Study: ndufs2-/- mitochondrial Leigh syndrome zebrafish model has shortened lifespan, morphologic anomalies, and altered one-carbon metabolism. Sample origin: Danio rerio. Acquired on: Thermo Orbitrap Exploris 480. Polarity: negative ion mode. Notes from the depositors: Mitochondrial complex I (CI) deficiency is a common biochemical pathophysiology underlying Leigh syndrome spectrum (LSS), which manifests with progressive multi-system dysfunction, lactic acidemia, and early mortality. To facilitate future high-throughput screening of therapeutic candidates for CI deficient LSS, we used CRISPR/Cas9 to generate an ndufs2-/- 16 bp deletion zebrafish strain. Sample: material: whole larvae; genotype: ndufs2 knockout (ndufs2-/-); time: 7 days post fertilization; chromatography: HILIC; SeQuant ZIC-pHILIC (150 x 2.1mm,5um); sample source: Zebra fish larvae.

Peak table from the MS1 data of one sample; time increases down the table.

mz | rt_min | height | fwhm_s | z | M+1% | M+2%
203.020 | 10.11 | 2.1e5 | 10 | - | - | -
206.968 | 10.11 | 2.1e5 | 9 | - | - | -
132.995 | 10.11 | 1.9e5 | 7 | - | - | -
170.979 | 10.11 | 1.7e5 | 9 | - | - | -
178.037 | 10.11 | 1.6e5 | 11 | - | - | -
270.940 | 10.13 | 1.8e6 | 7 | - | - | -
220.940 | 10.13 | 6.1e5 | 7 | - | - | -
401.051 | 10.13 | 5.6e5 | 6 | - | - | -
269.943 | 10.13 | 4.2e5 | 7 | - | - | -
208.938 | 10.13 | 3.0e5 | 7 | - | - | -
204.999 | 10.13 | 2.9e5 | 19 | - | - | -
186.965 | 10.13 | 2.2e5 | 6 | - | - | -
298.025 | 10.13 | 2.2e5 | 6 | - | - | -
158.010 | 10.13 | 2.1e5 | 12 | - | - | -
647.909 | 10.13 | 2.0e5 | 6 | - | - | -
271.939 | 10.13 | 1.9e5 | 6 | - | - | -
284.912 | 10.13 | 1.5e5 | 6 | - | - | -
302.967 | 10.16 | 3.9e5 | 7 | - | - | -
194.941 | 10.16 | 1.5e5 | 7 | - | - | -
194.935 | 10.16 | 1.4e5 | 14 | - | - | -
285.074 | 10.16 | 1.4e5 | 13 | - | - | -
207.993 | 10.18 | 2.3e5 | 16 | - | - | -
336.860 | 10.21 | 1.2e6 | 6 | - | - | -
625.927 | 10.21 | 7.8e5 | 12 | 1 | 25 | 21
472.783 | 10.21 | 6.5e5 | 13 | - | - | -
254.895 | 10.21 | 5.7e5 | 12 | - | - | -
709.114 | 10.21 | 5.0e5 | 10 | - | - | -
603.957 | 10.21 | 2.6e5 | 13 | - | - | -
723.894 | 10.21 | 2.6e5 | 9 | - | - | -
255.237 | 10.21 | 2.0e5 | 27 | - | - | -
178.951 | 10.21 | 1.9e5 | 13 | - | - | -
641.913 | 10.21 | 1.4e5 | 17 | - | - | -
176.917 | 10.23 | 2.0e6 | 7 | - | - | -
232.884 | 10.23 | 1.9e6 | 12 | - | - | -
195.927 | 10.23 | 1.7e6 | 10 | - | - | -
97.960 | 10.23 | 8.5e5 | 7 | - | - | -
352.833 | 10.23 | 7.5e5 | 10 | - | - | -
218.906 | 10.23 | 5.4e5 | 12 | - | - | -
118.942 | 10.23 | 4.8e5 | 14 | - | - | -
314.877 | 10.23 | 4.7e5 | 7 | - | - | -
314.865 | 10.23 | 3.9e5 | 10 | - | - | -
303.084 | 10.23 | 3.2e5 | 16 | - | - | -
488.757 | 10.23 | 2.3e5 | 13 | - | - | -
330.852 | 10.23 | 2.3e5 | 9 | - | - | -
285.272 | 10.23 | 2.2e5 | 26 | - | - | -
234.880 | 10.23 | 2.1e5 | 10 | - | - | -
414.821 | 10.23 | 2.0e5 | 7 | - | - | -
450.801 | 10.23 | 1.7e5 | 9 | - | - | -
576.759 | 10.23 | 1.6e5 | 12 | - | - | -
276.877 | 10.23 | 1.6e5 | 7 | - | - | -
200.987 | 10.23 | 1.5e5 | 14 | - | - | -
294.887 | 10.23 | 1.4e5 | 12 | - | - | -
843.844 | 10.23 | 1.4e5 | 7 | - | - | -
236.884 | 10.25 | 5.1e5 | 12 | - | - | -
247.058 | 10.25 | 5.1e5 | 12 | - | - | -
178.964 | 10.25 | 3.1e5 | 17 | - | - | -
259.840 | 10.25 | 2.9e5 | 13 | - | - | -
198.920 | 10.25 | 2.4e5 | 10 | - | - | -
229.047 | 10.25 | 2.4e5 | 9 | - | - | -
605.074 | 10.25 | 2.1e5 | 9 | 1 | 43 | -
338.855 | 10.25 | 1.9e5 | 12 | - | - | -
254.904 | 10.25 | 1.6e5 | 19 | - | - | -
198.928 | 10.25 | 1.6e5 | 12 | - | - | -
456.809 | 10.28 | 4.9e5 | 13 | - | - | -
592.732 | 10.28 | 2.5e5 | 13 | - | - | -
702.039 | 10.28 | 1.9e5 | 9 | - | - | -
178.913 | 10.28 | 1.8e5 | 12 | - | - | -
284.269 | 10.30 | 1.9e6 | 6 | - | - | -
450.973 | 10.30 | 3.1e5 | 10 | - | - | -
372.964 | 10.30 | 1.9e5 | 12 | - | - | -
608.706 | 10.30 | 1.5e5 | 13 | - | - | -
724.021 | 10.30 | 1.4e5 | 10 | - | - | -
604.071 | 10.33 | 2.1e6 | 13 | - | - | -
165.020 | 10.33 | 1.5e6 | 7 | - | - | -
353.005 | 10.33 | 1.2e6 | 12 | 1 | 7 | -
184.986 | 10.33 | 7.2e5 | 19 | - | - | -
194.931 | 10.33 | 4.9e5 | 12 | - | - | -
560.186 | 10.33 | 3.9e5 | 14 | 1 | 23 | -
175.999 | 10.33 | 2.2e5 | 9 | - | - | -
194.933 | 10.33 | 2.0e5 | 6 | - | - | -
297.281 | 10.33 | 1.6e5 | 13 | - | - | -
138.971 | 10.35 | 2.2e6 | 12 | 1 | 3 | -
196.886 | 10.35 | 6.0e5 | 17 | - | - | -
175.937 | 10.35 | 2.1e5 | 14 | - | - | -
254.866 | 10.35 | 1.6e5 | 17 | - | - | -
253.018 | 10.35 | 1.5e5 | 10 | - | - | -
238.892 | 10.37 | 2.0e5 | 14 | - | - | -
218.945 | 10.37 | 1.9e5 | 9 | - | - | -
176.934 | 10.37 | 1.5e5 | 16 | - | - | -
387.036 | 10.40 | 1.7e6 | 7 | 1 | 11 | -
155.002 | 10.40 | 1.3e6 | 20 | - | - | -
194.906 | 10.40 | 7.2e5 | 6 | - | - | -
216.919 | 10.40 | 3.0e5 | 10 | - | - | -
200.946 | 10.40 | 2.6e5 | 12 | - | - | -
359.041 | 10.40 | 2.2e5 | 9 | - | - | -
289.068 | 10.42 | 1.1e6 | 10 | 1 | 12 | -
283.023 | 10.42 | 9.4e5 | 10 | 1 | 10 | -
205.036 | 10.42 | 9.1e5 | 13 | 1 | 11 | -
270.926 | 10.42 | 6.5e5 | 9 | - | - | -
389.052 | 10.42 | 3.8e5 | 10 | - | - | -
